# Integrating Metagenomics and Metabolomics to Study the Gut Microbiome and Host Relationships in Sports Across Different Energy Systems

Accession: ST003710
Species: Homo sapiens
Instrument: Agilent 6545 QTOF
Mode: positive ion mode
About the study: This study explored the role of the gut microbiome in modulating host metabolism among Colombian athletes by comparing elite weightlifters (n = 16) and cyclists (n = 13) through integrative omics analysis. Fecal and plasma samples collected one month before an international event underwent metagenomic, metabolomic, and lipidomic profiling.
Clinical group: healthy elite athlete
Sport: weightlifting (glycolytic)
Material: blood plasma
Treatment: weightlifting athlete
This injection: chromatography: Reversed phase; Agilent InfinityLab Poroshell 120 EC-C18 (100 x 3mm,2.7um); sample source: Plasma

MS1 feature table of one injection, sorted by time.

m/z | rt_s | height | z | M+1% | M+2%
401.266 | 767 | 1.3e3 | - | - | -
437.348 | 768 | 6.8e3 | 1 | 26 | -
480.336 | 768 | 6.0e3 | 2 | 39 | -
385.293 | 768 | 5.1e3 | - | - | -
311.295 | 768 | 4.9e3 | - | - | -
487.233 | 768 | 4.1e3 | - | - | -
191.143 | 768 | 4.0e3 | - | - | -
135.080 | 768 | 2.2e3 | - | - | -
247.206 | 768 | 1.9e3 | - | - | -
942.636 | 768 | 1.7e3 | 1 | 69 | -
57.070 | 768 | 1.6e3 | - | - | -
283.225 | 768 | 1.2e3 | - | - | -
449.809 | 769 | 3.7e3 | 2 | 46 | -
305.269 | 769 | 3.2e3 | - | - | -
395.277 | 769 | 3.2e3 | - | - | -
485.290 | 769 | 1.9e3 | - | - | -
133.102 | 769 | 1.8e3 | - | - | -
906.489 | 769 | 1.8e3 | - | - | -
327.251 | 769 | 1.8e3 | - | - | -
151.097 | 769 | 1.5e3 | - | - | -
772.469 | 769 | 1.5e3 | - | - | -
98.972 | 769 | 1.2e3 | - | - | -
482.325 | 770 | 8.9e3 | 1 | 27 | -
341.306 | 770 | 6.7e3 | - | - | -
898.611 | 770 | 5.2e3 | 1 | 56 | 15
458.321 | 770 | 3.3e3 | 2 | 54 | -
89.060 | 770 | 3.1e3 | - | - | -
119.087 | 770 | 2.8e3 | - | - | -
366.321 | 770 | 2.2e3 | - | - | -
177.112 | 770 | 1.6e3 | - | - | -
288.253 | 770 | 1.5e3 | - | - | -
881.492 | 770 | 1.3e3 | - | - | -
437.195 | 770 | 1.3e3 | - | - | -
496.377 | 771 | 4.3e3 | 1 | 40 | -
195.122 | 771 | 2.1e3 | - | - | -
121.040 | 771 | 1.5e3 | - | - | -
227.201 | 771 | 1.5e3 | - | - | -
427.796 | 771 | 1.3e3 | - | - | -
494.362 | 772 | 3.5e3 | - | - | -
427.389 | 772 | 1.7e3 | - | - | -
101.949 | 772 | 1.5e3 | - | - | -
728.444 | 772 | 1.2e3 | - | - | -
599.505 | 772 | 1.2e3 | - | - | -
75.954 | 772 | 1.2e3 | - | - | -
268.301 | 774 | 1.2e3 | - | - | -
646.279 | 775 | 6.8e3 | 1 | 50 | 28
506.361 | 775 | 5.2e3 | - | - | -
104.107 | 775 | 4.3e3 | - | - | -
623.290 | 775 | 3.2e3 | 1 | 51 | -
606.287 | 775 | 3.1e3 | - | - | -
662.252 | 775 | 2.8e3 | - | - | -
240.100 | 775 | 2.5e3 | - | - | -
487.281 | 775 | 2.4e3 | - | - | -
613.260 | 775 | 2.3e3 | - | - | -
607.291 | 775 | 2.2e3 | - | - | -
224.128 | 776 | 4.1e3 | - | - | -
626.296 | 776 | 3.4e3 | 1 | 50 | 46
463.342 | 776 | 2.2e3 | - | - | -
616.267 | 776 | 1.4e3 | - | - | -
889.529 | 776 | 1.3e3 | - | - | -
368.425 | 776 | 1.3e3 | - | - | -
424.364 | 777 | 4.2e3 | 1 | 31 | -
167.994 | 777 | 2.4e3 | - | - | -
551.395 | 777 | 1.8e3 | - | - | -
429.319 | 778 | 7.0e3 | 1 | 26 | -
531.258 | 778 | 3.7e3 | 1 | 26 | -
407.337 | 778 | 2.8e3 | - | - | -
395.241 | 778 | 2.5e3 | - | - | -
547.231 | 778 | 2.2e3 | - | - | -
705.478 | 778 | 1.3e3 | - | - | -
281.248 | 779 | 2.7e3 | - | - | -
406.331 | 779 | 2.0e3 | - | - | -
93.956 | 779 | 1.7e3 | - | - | -
118.967 | 779 | 1.5e3 | - | - | -
460.354 | 780 | 1.3e3 | - | - | -
454.389 | 781 | 7.7e3 | - | - | -
107.049 | 781 | 3.5e3 | - | - | -
661.453 | 781 | 2.7e3 | - | - | -
608.185 | 781 | 1.4e3 | - | - | -
232.170 | 782 | 4.3e3 | - | - | -
133.086 | 782 | 3.0e3 | - | - | -
163.112 | 782 | 2.9e3 | - | - | -
445.332 | 782 | 1.4e3 | - | - | -
769.557 | 782 | 1.4e3 | - | - | -
259.154 | 782 | 1.3e3 | - | - | -
835.609 | 783 | 1.6e3 | - | - | -
617.427 | 784 | 2.4e3 | 1 | 52 | -
311.295 | 784 | 1.7e3 | - | - | -
494.309 | 784 | 1.5e3 | - | - | -
311.164 | 784 | 1.4e3 | - | - | -
744.553 | 784 | 1.4e3 | - | - | -
505.351 | 784 | 1.3e3 | - | - | -
279.094 | 784 | 1.3e3 | - | - | -
575.284 | 785 | 6.8e3 | 1 | 22 | -
468.390 | 785 | 6.4e3 | 1 | 28 | -
381.207 | 785 | 2.6e3 | - | - | -
99.948 | 785 | 1.7e3 | - | - | -
862.506 | 785 | 1.2e3 | - | - | -
607.181 | 786 | 3.6e3 | - | - | -
573.401 | 786 | 3.6e3 | 1 | 42 | -
502.330 | 786 | 1.9e3 | - | - | -
277.217 | 786 | 1.4e3 | - | - | -
141.114 | 786 | 1.4e3 | - | - | -
101.060 | 786 | 1.3e3 | - | - | -
185.117 | 786 | 1.3e3 | - | - | -
503.335 | 786 | 1.3e3 | - | - | -
764.557 | 786 | 1.2e3 | - | - | -
504.307 | 787 | 5.5e3 | - | - | -
904.479 | 787 | 4.2e3 | 1 | 68 | -
483.369 | 787 | 2.6e3 | - | - | -
491.373 | 787 | 2.4e3 | - | - | -
880.479 | 787 | 2.2e3 | 1 | 88 | -
191.144 | 787 | 2.0e3 | - | - | -
310.311 | 787 | 1.9e3 | - | - | -
341.287 | 787 | 1.7e3 | - | - | -
883.499 | 787 | 1.7e3 | - | - | -
223.170 | 787 | 1.7e3 | - | - | -
221.190 | 787 | 1.6e3 | - | - | -
886.500 | 787 | 1.6e3 | 1 | 52 | -
228.269 | 787 | 1.6e3 | - | - | -
74.938 | 787 | 1.5e3 | - | - | -
158.154 | 787 | 1.4e3 | - | - | -
360.290 | 788 | 8.6e3 | - | - | -
619.492 | 788 | 5.8e3 | 1 | 47 | -
279.232 | 788 | 4.2e3 | 1 | 31 | -
529.374 | 788 | 3.9e3 | 1 | 34 | 56
291.232 | 788 | 2.5e3 | - | - | -
538.244 | 788 | 2.2e3 | - | - | -
249.185 | 788 | 1.9e3 | - | - | -
323.277 | 788 | 1.7e3 | - | - | -
123.117 | 788 | 1.5e3 | - | - | -
890.529 | 788 | 1.2e3 | - | - | -
304.227 | 789 | 3.5e3 | - | - | -
165.091 | 789 | 1.6e3 | - | - | -
263.238 | 789 | 1.5e3 | - | - | -
920.454 | 789 | 1.4e3 | - | - | -
504.338 | 789 | 1.3e3 | - | - | -
421.331 | 789 | 1.3e3 | - | - | -
461.325 | 789 | 1.3e3 | - | - | -
908.509 | 789 | 1.2e3 | - | - | -
102.955 | 789 | 1.2e3 | - | - | -
485.349 | 790 | 4.5e3 | 1 | 30 | -
331.264 | 790 | 3.8e3 | - | - | -
315.180 | 790 | 1.6e3 | - | - | -
487.339 | 790 | 1.2e3 | - | - | -
512.416 | 791 | 7.6e3 | 1 | 27 | -
441.322 | 791 | 3.4e3 | - | - | -
414.322 | 791 | 3.1e3 | - | - | -
397.296 | 791 | 2.9e3 | - | - | -
271.154 | 791 | 1.9e3 | - | - | -
442.325 | 791 | 1.7e3 | - | - | -
568.336 | 792 | 1.9e3 | - | - | -
833.350 | 792 | 1.8e3 | - | - | -
864.487 | 792 | 1.8e3 | 1 | 59 | -
941.610 | 792 | 1.6e3 | - | - | -
691.276 | 792 | 1.3e3 | - | - | -
927.133 | 792 | 1.3e3 | - | - | -
618.265 | 792 | 1.2e3 | - | - | -
1085.691 | 793 | 8.1e3 | - | - | -
623.291 | 793 | 7.2e3 | 1 | 53 | -
550.830 | 793 | 6.1e3 | 2 | 81 | -
812.512 | 793 | 5.8e3 | 2 | 100 | -
580.292 | 793 | 5.7e3 | - | - | -
869.374 | 793 | 5.3e3 | 1 | 55 | -
797.037 | 793 | 4.6e3 | 2 | 104 | -
535.356 | 793 | 4.5e3 | 2 | 54 | -
606.287 | 793 | 4.4e3 | - | - | -
258.110 | 793 | 4.3e3 | - | - | -
314.030 | 793 | 4.3e3 | - | - | -
543.345 | 793 | 3.8e3 | - | - | -
641.452 | 793 | 3.8e3 | - | - | -
627.472 | 793 | 3.6e3 | - | - | -
581.293 | 793 | 3.5e3 | - | - | -
566.340 | 793 | 3.5e3 | - | - | -
1091.701 | 793 | 3.4e3 | 1 | 75 | -
582.289 | 793 | 2.9e3 | - | - | -
608.324 | 793 | 2.3e3 | 1 | 61 | -
943.113 | 793 | 2.1e3 | 2 | 95 | -
256.024 | 793 | 1.9e3 | - | - | -
805.026 | 793 | 1.9e3 | - | - | -
602.292 | 793 | 1.8e3 | - | - | -
680.217 | 793 | 1.6e3 | - | - | -
166.062 | 793 | 1.6e3 | - | - | -
823.502 | 793 | 1.6e3 | - | - | -
614.340 | 793 | 1.5e3 | - | - | -
1061.717 | 793 | 1.2e3 | - | - | -
487.281 | 794 | 6.4e3 | 1 | 34 | -
125.000 | 794 | 5.3e3 | - | - | -
550.388 | 794 | 5.0e3 | - | - | -
619.295 | 794 | 4.8e3 | - | - | -
808.536 | 794 | 3.3e3 | - | - | -
592.346 | 794 | 3.2e3 | 1 | 49 | -
891.356 | 794 | 1.9e3 | - | - | -
616.268 | 794 | 1.9e3 | - | - | -
843.489 | 794 | 1.8e3 | - | - | -
503.253 | 794 | 1.7e3 | - | - | -
669.432 | 794 | 1.3e3 | 2 | 61 | -
681.429 | 795 | 2.1e3 | 2 | 78 | -
927.635 | 795 | 1.6e3 | 2 | 92 | -
608.292 | 795 | 1.5e3 | - | - | -
726.224 | 795 | 1.5e3 | - | - | -
798.597 | 795 | 1.4e3 | - | - | -
811.369 | 795 | 1.4e3 | - | - | -
561.819 | 795 | 1.3e3 | - | - | -
646.279 | 796 | 8.5e3 | 1 | 39 | 27
820.527 | 796 | 6.1e3 | - | - | -
556.443 | 796 | 5.4e3 | 1 | 36 | -
607.290 | 796 | 2.2e3 | - | - | -
682.434 | 796 | 1.6e3 | 1 | 69 | -
662.252 | 797 | 2.9e3 | 1 | 46 | -
323.277 | 798 | 1.4e3 | - | - | -
680.426 | 798 | 1.3e3 | - | - | -
865.528 | 798 | 1.3e3 | - | - | -
121.072 | 798 | 1.2e3 | - | - | -
825.559 | 799 | 1.3e3 | - | - | -
600.468 | 800 | 4.3e3 | 1 | 47 | -
644.495 | 800 | 3.7e3 | 1 | 39 | -
341.288 | 800 | 1.6e3 | - | - | -
477.356 | 800 | 1.5e3 | - | - | -
121.040 | 800 | 1.3e3 | - | - | -
486.379 | 801 | 2.6e3 | - | - | -
881.487 | 801 | 2.5e3 | - | - | -
770.568 | 801 | 2.1e3 | - | - | -
416.366 | 801 | 1.4e3 | - | - | -
502.400 | 801 | 1.4e3 | - | - | -
421.331 | 802 | 2.4e3 | - | - | -
519.405 | 802 | 1.5e3 | - | - | -
485.354 | 803 | 2.6e3 | - | - | -
461.325 | 803 | 1.8e3 | - | - | -
820.607 | 803 | 1.5e3 | - | - | -
376.319 | 804 | 4.1e3 | - | - | -
223.169 | 804 | 2.4e3 | - | - | -
249.185 | 804 | 2.2e3 | - | - | -
96.938 | 804 | 1.7e3 | - | - | -
247.207 | 804 | 1.2e3 | - | - | -
529.351 | 805 | 3.8e3 | 1 | 36 | -
195.122 | 805 | 1.6e3 | - | - | -
860.497 | 805 | 1.5e3 | - | - | -
441.357 | 805 | 1.4e3 | - | - | -
747.603 | 805 | 1.3e3 | - | - | -
468.443 | 806 | 4.0e3 | 1 | 43 | -
776.573 | 806 | 2.3e3 | - | - | -
149.036 | 806 | 1.5e3 | - | - | -
114.092 | 806 | 1.3e3 | - | - | -
243.006 | 806 | 1.2e3 | - | - | -
811.562 | 807 | 2.0e3 | - | - | -
57.070 | 807 | 1.4e3 | - | - | -
888.519 | 807 | 1.3e3 | - | - | -
600.404 | 807 | 1.2e3 | - | - | -
298.366 | 808 | 1.6e3 | - | - | -
587.457 | 808 | 1.3e3 | - | - | -
866.516 | 808 | 1.3e3 | - | - | -
219.175 | 809 | 3.9e3 | - | - | -
261.222 | 809 | 2.4e3 | - | - | -
732.605 | 809 | 2.1e3 | - | - | -
177.128 | 809 | 1.7e3 | - | - | -
117.935 | 809 | 1.2e3 | - | - | -
503.335 | 810 | 4.9e3 | 1 | 46 | -
583.325 | 810 | 3.9e3 | 1 | 30 | -
101.060 | 810 | 1.8e3 | - | - | -
341.306 | 810 | 1.7e3 | - | - | -
149.096 | 811 | 3.7e3 | - | - | -
97.065 | 811 | 3.6e3 | - | - | -
572.370 | 811 | 3.3e3 | - | - | -
157.123 | 811 | 3.2e3 | - | - | -
287.222 | 811 | 2.8e3 | - | - | -
97.102 | 811 | 2.5e3 | - | - | -
55.055 | 811 | 2.3e3 | - | - | -
203.128 | 811 | 2.1e3 | - | - | -
245.176 | 811 | 1.5e3 | - | - | -
922.471 | 811 | 1.4e3 | - | - | -
468.421 | 811 | 1.3e3 | - | - | -
165.054 | 811 | 1.3e3 | - | - | -
131.085 | 811 | 1.3e3 | - | - | -
787.661 | 812 | 4.0e3 | - | - | -
507.366 | 812 | 3.6e3 | - | - | -
688.521 | 812 | 3.4e3 | 1 | 38 | -
592.471 | 812 | 2.2e3 | 1 | 56 | -
150.027 | 812 | 1.8e3 | - | - | -
167.107 | 812 | 1.8e3 | - | - | -
736.520 | 812 | 1.8e3 | - | - | -
81.070 | 812 | 1.7e3 | - | - | -
132.102 | 812 | 1.7e3 | - | - | -
752.559 | 812 | 1.4e3 | - | - | -
140.068 | 812 | 1.3e3 | - | - | -
519.404 | 812 | 1.2e3 | - | - | -
282.280 | 813 | 2.9e3 | - | - | -
386.382 | 813 | 2.3e3 | - | - | -
467.371 | 813 | 2.0e3 | - | - | -
223.170 | 814 | 6.3e3 | - | - | -
644.494 | 814 | 5.0e3 | 1 | 36 | -
228.233 | 814 | 3.7e3 | - | - | -
450.320 | 814 | 2.5e3 | - | - | -
521.323 | 814 | 2.2e3 | - | - | -
459.309 | 815 | 1.7e3 | - | - | -
483.275 | 815 | 1.6e3 | - | - | -
814.622 | 815 | 1.6e3 | - | - | -
199.170 | 816 | 5.7e3 | - | - | -
84.946 | 816 | 2.3e3 | - | - | -
692.494 | 816 | 2.0e3 | - | - | -
600.469 | 817 | 5.6e3 | 1 | 39 | -
602.430 | 817 | 1.7e3 | - | - | -
221.154 | 817 | 1.5e3 | - | - | -
102.955 | 817 | 1.3e3 | - | - | -
552.403 | 818 | 6.3e3 | - | - | -
115.964 | 818 | 2.2e3 | - | - | -
648.468 | 818 | 2.0e3 | - | - | -
672.491 | 818 | 1.4e3 | - | - | -
556.443 | 819 | 5.4e3 | 1 | 39 | -
579.220 | 819 | 2.6e3 | - | - | -
574.265 | 819 | 2.4e3 | 1 | 49 | -
383.205 | 819 | 2.2e3 | - | - | -
604.443 | 819 | 2.1e3 | - | - | -
502.349 | 819 | 1.5e3 | - | - | -
627.534 | 819 | 1.3e3 | - | - | -
118.967 | 820 | 2.2e3 | - | - | -
163.075 | 820 | 2.0e3 | - | - | -
121.040 | 820 | 1.4e3 | - | - | -
101.949 | 820 | 1.2e3 | - | - | -
532.374 | 821 | 3.4e3 | 1 | 50 | -
413.306 | 821 | 2.3e3 | - | - | -
530.358 | 821 | 1.9e3 | - | - | -
512.414 | 822 | 6.0e3 | 1 | 31 | -
580.417 | 822 | 3.1e3 | 2 | 68 | -
185.080 | 822 | 3.0e3 | - | - | -
560.416 | 822 | 2.1e3 | - | - | -
249.185 | 822 | 1.8e3 | - | - | -
393.321 | 822 | 1.5e3 | - | - | -
797.588 | 822 | 1.3e3 | - | - | -
149.046 | 822 | 1.2e3 | - | - | -
399.326 | 823 | 5.1e3 | - | - | -
129.018 | 823 | 5.0e3 | - | - | -
425.215 | 823 | 4.6e3 | - | - | -
558.403 | 823 | 4.1e3 | 2 | 84 | -
561.413 | 823 | 3.8e3 | - | - | -
337.330 | 823 | 3.0e3 | - | - | -
361.222 | 823 | 1.8e3 | - | - | -
483.369 | 823 | 1.5e3 | - | - | -
702.563 | 823 | 1.4e3 | - | - | -
468.390 | 824 | 6.5e3 | 1 | 25 | -
481.350 | 824 | 5.6e3 | 1 | 40 | -
139.002 | 824 | 2.2e3 | - | - | -
451.364 | 824 | 2.0e3 | - | - | -
111.008 | 824 | 1.9e3 | - | - | -
75.954 | 824 | 1.2e3 | - | - | -
109.065 | 824 | 1.2e3 | - | - | -
376.320 | 825 | 6.1e3 | 1 | 27 | -
809.645 | 825 | 2.9e3 | - | - | -
568.458 | 825 | 2.5e3 | - | - | -
263.237 | 825 | 1.9e3 | - | - | -
346.009 | 825 | 1.8e3 | - | - | -
291.232 | 825 | 1.2e3 | - | - | -
479.372 | 826 | 5.5e3 | 1 | 32 | 35
424.364 | 826 | 5.2e3 | 1 | 25 | -
77.941 | 826 | 5.2e3 | - | - | -
407.337 | 826 | 4.5e3 | - | - | -
538.388 | 826 | 4.5e3 | 1 | 34 | -
536.391 | 826 | 4.4e3 | 2 | 55 | -
620.495 | 826 | 3.6e3 | - | - | -
319.299 | 826 | 2.8e3 | - | - | -
339.272 | 826 | 2.3e3 | - | - | -
380.337 | 826 | 2.2e3 | - | - | -
431.352 | 826 | 1.9e3 | - | - | -
807.633 | 826 | 1.5e3 | - | - | -
767.609 | 826 | 1.3e3 | - | - | -
878.472 | 826 | 1.2e3 | - | - | -
628.464 | 826 | 1.2e3 | - | - | -
363.311 | 827 | 8.3e3 | 1 | 19 | -
445.332 | 827 | 2.2e3 | - | - | -
341.267 | 827 | 1.9e3 | - | - | -
297.241 | 827 | 1.8e3 | - | - | -
141.114 | 827 | 1.8e3 | - | - | -
151.097 | 827 | 1.5e3 | - | - | -
519.404 | 827 | 1.4e3 | - | - | -
386.233 | 828 | 4.4e3 | - | - | -
514.376 | 828 | 2.9e3 | 2 | 43 | -
816.641 | 828 | 1.8e3 | 1 | 70 | -
692.496 | 828 | 1.5e3 | - | - | -
177.112 | 828 | 1.5e3 | - | - | -
230.248 | 828 | 1.4e3 | - | - | -
150.113 | 828 | 1.3e3 | - | - | -
731.610 | 829 | 1.3e3 | - | - | -
820.620 | 830 | 1.5e3 | - | - | -
817.593 | 830 | 1.5e3 | - | - | -
785.708 | 830 | 1.5e3 | - | - | -
281.248 | 831 | 7.2e3 | 1 | 27 | -
456.406 | 831 | 6.8e3 | - | - | -
388.394 | 831 | 4.9e3 | - | - | -
449.363 | 831 | 2.6e3 | - | - | -
794.520 | 831 | 2.2e3 | - | - | -
921.456 | 831 | 2.1e3 | - | - | -
222.112 | 831 | 1.7e3 | - | - | -
277.217 | 831 | 1.7e3 | - | - | -
419.316 | 831 | 1.7e3 | - | - | -
87.936 | 831 | 1.7e3 | - | - | -
299.259 | 831 | 1.5e3 | - | - | -
114.091 | 831 | 1.4e3 | - | - | -
123.117 | 831 | 1.4e3 | - | - | -
253.253 | 832 | 2.1e3 | - | - | -
890.501 | 832 | 1.3e3 | - | - | -
